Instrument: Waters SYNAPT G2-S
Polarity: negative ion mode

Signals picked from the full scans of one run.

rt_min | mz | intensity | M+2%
2.53 | 154.982 | 1.4e3 | -
2.53 | 271.228 | 1.3e3 | -
2.53 | 299.256 | 1.2e3 | -
2.53 | 236.109 | 1.2e3 | -
2.53 | 297.241 | 1.1e3 | -
2.53 | 379.258 | 1.1e3 | -
2.53 | 204.976 | 1.0e3 | -
2.53 | 211.102 | 8.1e2 | -
2.53 | 279.232 | 8.1e2 | -
2.53 | 221.158 | 7.1e2 | -
2.53 | 313.234 | 5.3e2 | -
2.53 | 310.171 | 5.3e2 | -
2.53 | 223.013 | 4.0e2 | -
2.53 | 315.250 | 3.8e2 | -
2.53 | 285.206 | 3.8e2 | -
2.53 | 544.285 | 3.7e2 | -
2.58 | 269.211 | 5.7e2 | -
2.73 | 737.430 | 4.6e2 | -
3.17 | 967.582 | 3.8e2 | -
3.32 | 736.427 | 8.2e2 | -
3.50 | 611.273 | 5.6e2 | -
3.55 | 341.191 | 1.4e3 | -
3.55 | 384.149 | 4.4e2 | -
3.60 | 353.206 | 1.0e3 | -
3.60 | 171.955 | 5.4e2 | -
3.60 | 267.145 | 4.2e2 | -
3.60 | 385.186 | 4.1e2 | -
3.60 | 267.158 | 4.0e2 | -
3.60 | 477.303 | 3.9e2 | -
3.70 | 367.221 | 4.9e2 | -
3.75 | 473.261 | 5.4e2 | -
3.75 | 491.319 | 5.2e2 | -
3.75 | 839.417 | 4.7e2 | -
3.75 | 342.193 | 4.2e2 | -
3.75 | 459.306 | 4.0e2 | -
3.75 | 351.212 | 4.0e2 | -
3.75 | 394.162 | 3.8e2 | -
3.80 | 383.178 | 9.4e3 | 10
3.80 | 501.288 | 4.0e3 | 11
3.80 | 412.177 | 8.1e2 | -
